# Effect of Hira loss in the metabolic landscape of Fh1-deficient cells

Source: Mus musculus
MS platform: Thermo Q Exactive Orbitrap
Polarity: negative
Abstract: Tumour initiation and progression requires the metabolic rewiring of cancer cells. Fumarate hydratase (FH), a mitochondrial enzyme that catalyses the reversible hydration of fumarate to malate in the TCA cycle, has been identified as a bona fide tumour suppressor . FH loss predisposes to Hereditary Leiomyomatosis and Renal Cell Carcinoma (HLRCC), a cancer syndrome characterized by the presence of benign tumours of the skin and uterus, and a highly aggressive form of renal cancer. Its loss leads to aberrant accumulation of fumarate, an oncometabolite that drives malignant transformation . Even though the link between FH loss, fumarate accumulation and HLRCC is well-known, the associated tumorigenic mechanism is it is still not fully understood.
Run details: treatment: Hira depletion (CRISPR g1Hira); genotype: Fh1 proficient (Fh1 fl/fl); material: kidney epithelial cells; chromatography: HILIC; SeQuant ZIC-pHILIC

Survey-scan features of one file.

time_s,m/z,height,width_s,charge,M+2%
642,194.906,2.1e5,14,-,-
642,383.974,1.5e5,5,-,-
642,198.992,1.1e5,12,-,-
642,93.001,1.1e5,8,-,-
642,102.038,9.7e4,10,-,-
642,154.948,9.6e4,8,-,-
642,258.922,9.3e4,12,-,-
643,243.063,4.1e5,10,1,-
643,78.959,4.1e5,7,-,-
643,474.148,3.9e5,10,1,-
643,305.997,2.2e5,8,-,-
643,265.084,1.6e5,10,-,-
643,148.041,1.5e5,35,-,-
643,191.057,1.1e5,21,-,-
643,171.020,9.7e4,32,-,-
644,71.014,2.5e5,7,-,-
644,461.097,1.4e5,9,-,-
644,231.956,1.2e5,3,-,-
644,115.921,1.0e5,7,-,-
644,268.740,9.4e4,6,-,-
645,287.050,5.7e5,9,1,-
645,132.020,1.3e5,14,-,-
645,796.227,1.0e5,10,-,-
646,133.027,5.1e5,15,-,-
646,343.118,3.9e5,12,-,-
646,132.024,3.3e5,16,-,-
646,125.900,2.7e5,9,-,-
646,132.070,2.3e5,14,-,-
646,132.039,1.9e5,15,-,-
646,155.108,1.1e5,12,-,-
648,114.020,9.4e5,17,-,-
648,160.062,6.5e5,14,-,-
648,71.014,2.8e5,17,-,-
648,272.055,1.8e5,12,-,-
648,265.068,1.1e5,9,-,-
649,315.097,1.0e6,9,1,-
649,154.012,5.1e5,10,-,-
649,631.201,2.2e5,9,-,-
649,95.962,1.5e5,6,-,-
649,805.247,1.1e5,7,-,-
649,448.135,9.8e4,6,-,-
650,209.013,7.0e5,10,-,-
650,167.852,1.2e5,12,-,-
650,214.072,1.1e5,73,-,-
651,489.144,6.2e5,22,1,-
651,129.033,5.8e5,17,-,-
651,681.229,1.7e5,8,-,-
651,337.079,1.3e5,10,-,-
651,132.042,1.3e5,12,-,-
651,132.049,1.2e5,8,-,-
651,169.047,1.1e5,15,-,-
651,264.161,9.7e4,7,-,-
652,291.084,2.7e5,13,-,-
652,242.080,2.4e5,17,-,-
652,247.040,1.4e5,10,-,-
652,132.071,1.3e5,17,-,-
653,80.965,3.6e5,53,-,-
653,218.036,2.1e5,17,-,-
653,229.060,1.9e5,15,-,-
653,215.010,1.8e5,28,-,-
653,134.037,9.5e4,15,-,-
654,221.119,2.5e5,82,-,-
654,138.980,2.4e5,21,-,-
654,731.258,1.7e5,13,-,-
654,343.092,1.3e5,8,-,-
656,228.065,1.2e6,21,1,-
656,93.035,1.1e6,9,-,-
656,200.070,5.9e5,17,-,-
656,154.028,3.4e5,22,-,-
657,365.125,4.8e5,16,-,-
657,95.962,3.3e5,10,-,-
657,98.974,1.6e5,18,-,-
657,131.992,1.6e5,15,-,-
657,166.028,1.5e5,15,-,-
657,240.144,9.7e4,23,-,-
658,427.126,7.5e5,15,1,-
658,548.193,5.1e5,14,1,-
658,132.026,2.8e5,8,-,-
658,334.127,2.4e5,12,-,-
658,196.073,1.8e5,10,-,-
658,766.110,1.2e5,13,-,-
658,127.040,1.0e5,17,-,-
659,93.035,1.1e6,91,-,-
659,129.092,9.9e5,44,-,-
659,226.049,7.4e5,22,1,-
659,349.121,3.8e5,22,1,-
659,322.037,1.3e5,21,-,-
659,180.952,1.2e5,15,-,-
659,408.131,1.0e5,12,-,-
660,243.099,1.1e6,14,1,-
660,129.033,5.7e5,8,-,-
660,125.900,2.8e5,17,-,-
660,244.047,1.5e5,23,-,-
660,187.025,1.1e5,30,-,-
660,211.134,1.1e5,24,-,-
660,260.037,1.1e5,18,-,-
660,256.237,1.0e5,8,-,-
660,182.051,9.5e4,18,-,-
661,112.041,9.2e5,5,-,-
661,382.551,3.3e5,12,2,-
661,296.039,2.1e5,12,-,-
663,217.083,1.1e6,10,1,-
663,95.962,2.2e5,8,-,-
663,449.108,1.1e5,13,-,-
663,94.038,1.1e5,20,-,-
663,135.030,9.3e4,17,-,-
664,173.009,4.9e5,12,-,-
664,283.106,1.4e5,15,-,-
664,199.098,1.1e5,24,-,-
666,164.036,1.9e5,36,-,-
666,202.036,1.8e5,10,-,-
666,217.072,1.5e5,38,-,-
666,191.057,1.1e5,10,-,-
666,189.077,9.9e4,28,-,-
667,111.009,2.3e5,38,-,-
667,239.112,9.5e4,21,-,-
668,247.094,1.2e6,12,1,-
668,220.147,4.8e5,519,-,-
668,280.104,3.3e5,10,-,-
668,545.190,2.0e5,9,-,-
668,179.047,1.7e5,10,-,-
668,284.099,1.7e5,16,-,-
668,215.093,1.2e5,23,-,-
668,248.078,1.1e5,8,-,-
668,226.109,1.1e5,13,-,-
668,245.104,1.0e5,8,-,-
669,370.082,4.0e5,9,-,-
669,74.025,3.7e5,21,-,-
669,159.030,3.1e5,61,-,-
669,146.028,2.3e5,13,-,-
669,203.057,1.8e5,32,-,-
669,216.088,1.6e5,21,-,-
669,244.119,1.4e5,17,-,-
669,227.093,1.3e5,21,-,-
669,84.045,1.3e5,15,-,-
669,269.104,1.3e5,30,-,-
669,145.124,1.0e5,22,-,-
671,277.034,5.2e5,9,-,-
671,329.125,4.0e5,27,1,-
671,185.057,3.6e5,9,-,-
671,349.163,2.8e5,15,-,-
671,162.049,2.5e5,110,-,-
671,205.053,2.1e5,10,-,-
671,88.988,1.3e5,25,-,-
671,298.115,1.1e5,16,-,-
671,162.041,9.6e4,15,-,-
671,156.031,9.4e4,12,-,-
672,134.047,1.1e6,23,1,-
672,154.062,1.1e6,16,1,-
672,222.062,9.2e5,8,1,-
672,269.090,8.8e5,10,1,-
672,274.105,7.6e5,8,1,-
672,167.997,4.8e5,9,-,-
672,157.014,4.7e5,12,-,-
672,304.062,4.6e5,17,-,-
672,242.052,4.5e5,15,-,-
672,363.099,4.4e5,10,-,-
672,282.034,4.0e5,10,-,-
672,362.123,3.8e5,9,-,-
672,306.059,3.7e5,24,-,-
672,325.126,2.9e5,10,-,-
672,547.170,2.6e5,7,-,-
672,445.084,2.6e5,7,-,-
672,725.254,2.6e5,8,-,-
672,125.025,2.4e5,15,-,-
672,326.125,2.4e5,17,-,-
672,288.084,2.1e5,10,-,-
672,321.088,2.0e5,28,-,-
672,383.101,1.7e5,9,-,-
672,310.130,1.6e5,18,-,-
672,102.064,1.6e5,76,-,-
672,417.189,1.4e5,14,-,-
672,306.101,1.4e5,24,-,-
672,418.173,1.4e5,8,-,-
672,221.013,1.4e5,12,-,-
672,288.067,1.4e5,7,-,-
672,231.051,1.3e5,24,-,-
672,192.014,1.2e5,8,-,-
672,249.056,1.2e5,16,-,-
672,91.778,1.1e5,6,-,-
672,573.211,1.1e5,10,-,-
672,83.014,1.0e5,31,-,-
672,554.159,1.0e5,7,-,-
672,205.072,1.0e5,15,-,-
672,564.168,1.0e5,7,-,-
672,239.023,9.8e4,16,-,-
672,131.046,9.6e4,13,-,-
673,258.983,6.7e5,14,-,-
673,260.981,5.9e5,14,1,-
673,129.033,5.6e5,34,-,-
673,113.025,4.4e5,17,-,-
673,212.963,4.3e5,9,-,-
673,265.149,2.9e5,41,-,-
673,555.156,2.5e5,6,-,-
673,278.982,2.3e5,8,-,-
673,201.039,2.0e5,9,-,-
673,354.073,1.5e5,9,-,-
673,239.078,1.4e5,7,-,-
673,86.025,1.3e5,64,-,-
673,254.104,1.3e5,14,-,-
673,306.053,1.3e5,14,-,-
673,112.017,1.2e5,5,-,-
673,110.985,1.0e5,7,-,-
673,176.057,9.6e4,10,-,-
673,309.085,9.6e4,22,-,-
674,248.984,1.3e6,8,-,-
674,361.008,1.2e6,9,1,-
674,351.071,8.8e5,7,1,-
674,122.025,7.9e5,12,-,-
674,346.057,6.9e5,13,1,-
674,253.051,6.1e5,9,-,-
674,300.050,4.1e5,9,-,-
674,478.091,4.0e5,8,-,-
674,80.917,3.1e5,21,-,-
674,363.075,3.0e5,7,-,-
674,360.012,2.8e5,10,-,-
674,328.059,2.6e5,24,-,-
674,125.900,2.6e5,22,-,-
674,177.041,2.0e5,23,-,-
674,306.063,1.7e5,29,-,-
674,125.097,1.2e5,28,-,-
674,296.114,1.1e5,23,-,-
674,461.161,9.7e4,36,-,-
674,144.030,9.4e4,15,-,-
674,158.046,9.3e4,17,-,-
675,261.073,3.8e5,8,-,-
675,141.020,2.7e5,40,-,-
675,243.088,2.0e5,31,-,-
675,326.962,1.8e5,13,-,-
675,352.998,1.6e5,9,-,-
675,185.093,1.2e5,8,-,-
675,259.083,1.2e5,23,-,-
675,354.994,1.1e5,6,-,-
675,155.002,1.1e5,12,-,-
675,263.098,1.1e5,28,-,-
675,82.030,1.1e5,21,-,-
675,223.134,1.0e5,24,-,-
676,103.999,8.4e5,62,-,-
676,171.041,1.3e5,15,-,-
676,107.934,1.2e5,34,-,-
678,183.975,9.5e5,9,-,-
678,193.036,5.4e5,14,-,-
678,225.077,1.2e5,35,-,-
678,133.087,1.2e5,36,-,-
678,239.093,1.1e5,20,-,-
679,73.029,8.4e5,8,-,-
679,258.039,8.0e5,10,-,-
679,133.014,5.5e5,23,-,-
679,132.868,1.4e5,22,-,-
680,120.013,1.0e5,10,-,-
681,335.080,2.5e5,8,-,-
682,73.029,8.4e5,9,-,-
682,323.029,5.6e5,12,-,-
682,103.004,3.3e5,15,-,-
682,103.040,1.2e5,20,-,-
683,172.025,4.3e5,27,-,-
683,251.004,3.4e5,7,-,-
683,156.067,1.9e5,76,-,-
683,558.066,1.6e5,14,-,-
683,201.041,1.5e5,15,-,-
683,154.037,1.1e5,13,-,-
685,74.025,2.7e5,49,-,-
685,328.982,2.6e5,7,-,-
685,178.816,1.3e5,16,-,-
685,250.008,1.0e5,7,-,-
686,324.946,1.1e6,7,1,-
686,228.958,5.5e5,7,-,-
686,342.957,2.5e5,6,-,-
686,219.171,2.1e5,16,1,-
686,446.092,1.2e5,7,-,-
686,247.968,9.9e4,7,-,-
687,317.029,6.2e5,7,-,-
687,341.005,4.6e5,7,-,-
687,360.017,3.3e5,7,-,-
687,313.045,2.8e5,8,-,-
687,100.986,2.5e5,117,-,-
687,173.009,1.7e5,10,-,-
687,402.924,1.4e5,6,-,-
687,135.971,1.3e5,30,-,-
687,420.934,1.2e5,7,-,-
687,357.000,1.0e5,5,-,-
687,493.028,1.0e5,6,-,-
687,172.001,9.7e4,23,-,-
688,398.956,9.6e5,7,-,-
688,268.917,3.4e5,9,-,-
688,628.058,1.9e5,15,-,-
688,380.946,1.7e5,6,-,-
688,416.967,1.2e5,6,-,-
688,354.061,1.1e5,7,-,-
688,248.958,9.5e4,8,-,-
689,309.006,5.0e5,8,-,-
689,393.096,2.8e5,10,-,-
689,303.036,2.6e5,10,-,-
689,517.114,2.1e5,13,-,-
689,380.027,2.0e5,8,-,-
690,421.117,1.6e5,14,-,-
690,100.041,1.6e5,80,-,-
690,145.008,1.0e5,5,-,-
691,315.013,1.3e6,10,1,-
691,129.092,9.8e5,52,-,-
691,421.066,6.5e5,7,-,-
691,151.521,3.4e5,9,-,-
691,120.981,3.3e5,9,-,-
691,232.011,3.2e5,12,-,-
691,194.997,2.7e5,10,-,-
691,817.112,2.6e5,8,-,-
691,684.053,2.2e5,9,-,-
691,201.017,1.4e5,10,-,-
691,211.026,1.2e5,9,-,-
691,789.142,1.2e5,13,-,-
691,710.050,1.1e5,9,-,-
691,632.102,1.1e5,6,-,-
693,288.006,1.7e5,10,-,-
694,105.936,2.2e5,53,-,-
694,632.073,9.7e4,10,-,-
695,198.992,1.5e5,30,-,-
695,124.008,1.2e5,6,-,-
696,99.009,5.9e5,13,-,-
696,344.976,2.5e5,8,-,-
697,613.142,9.9e5,9,1,7
697,73.029,4.7e5,205,-,-
697,145.008,1.9e5,12,-,-
697,145.010,1.7e5,8,-,-
697,266.741,1.5e5,13,-,-
697,446.092,1.3e5,8,-,-
698,78.958,5.2e5,6,-,-
698,129.033,5.1e5,9,-,-
698,375.034,1.6e5,8,-,-
700,145.062,2.6e5,14,-,-
700,234.062,1.3e5,7,-,-
700,160.025,1.2e5,7,-,-
700,94.993,1.1e5,49,-,-
700,222.792,9.7e4,27,-,-
700,90.971,9.6e4,28,-,-
700,318.980,9.4e4,7,-,-
701,233.078,1.0e6,6,1,-
701,146.046,6.7e5,8,-,-
701,125.900,2.3e5,15,-,-
701,328.059,1.6e5,9,-,-
701,154.948,1.6e5,8,-,-
702,140.072,1.2e6,10,-,-
702,194.906,1.2e6,8,-,-
702,219.063,1.2e6,5,-,-
702,172.958,1.0e6,8,-,-
702,306.990,5.3e5,7,-,-
702,116.929,3.5e5,7,-,-
702,78.919,2.9e5,8,-,-
702,80.917,2.8e5,8,-,-
702,343.068,1.9e5,43,-,-
702,88.988,1.4e5,8,-,-
702,235.954,1.4e5,5,-,-
702,206.047,1.1e5,7,-,-
702,259.083,1.0e5,12,-,-
703,136.992,6.4e5,41,-,-
703,252.925,3.3e5,5,-,-
703,259.023,2.4e5,5,-,-
703,172.993,1.4e5,15,-,-
703,141.003,1.1e5,10,-,-
703,152.987,1.1e5,24,-,-
703,266.089,9.7e4,7,-,-
704,326.989,8.9e5,5,-,-
704,268.740,1.5e5,30,-,-
704,182.997,1.5e5,14,-,-
704,167.002,1.2e5,5,-,-
704,82.030,9.5e4,15,-,-
705,266.968,8.7e5,6,-,-
705,125.900,2.1e5,5,-,-
707,347.040,2.8e5,8,-,-
707,152.927,9.8e4,14,-,-
708,176.926,5.3e5,10,-,-
708,524.000,5.0e5,17,-,-
708,231.028,4.1e5,10,-,-
708,118.952,3.3e5,6,-,-
708,96.944,3.2e5,5,-,-
708,136.962,2.0e5,8,-,-
708,96.976,1.9e5,10,-,-
708,176.951,1.8e5,5,-,-
708,234.158,1.5e5,22,-,-
708,496.864,1.4e5,18,-,-
709,404.054,1.3e6,16,1,-
709,378.013,5.6e5,13,-,-
709,255.913,4.3e5,13,-,-
709,96.994,3.7e5,7,-,-
709,474.814,3.5e5,12,-,-
709,96.963,3.0e5,10,-,-
709,398.887,2.9e5,13,-,-
709,554.780,2.4e5,13,-,-
709,234.914,2.2e5,14,-,-
709,634.746,2.1e5,7,-,-
709,732.723,1.9e5,15,-,-
710,216.929,1.2e6,22,-,-
710,175.947,4.7e5,14,-,-
710,394.847,4.5e5,14,-,-
710,132.946,3.2e5,12,-,-
710,256.918,2.6e5,10,-,-
710,505.989,2.4e5,10,-,-
710,134.061,2.4e5,136,-,-
710,246.074,2.1e5,13,-,-
710,416.852,1.9e5,7,-,-
710,134.944,1.6e5,8,-,-
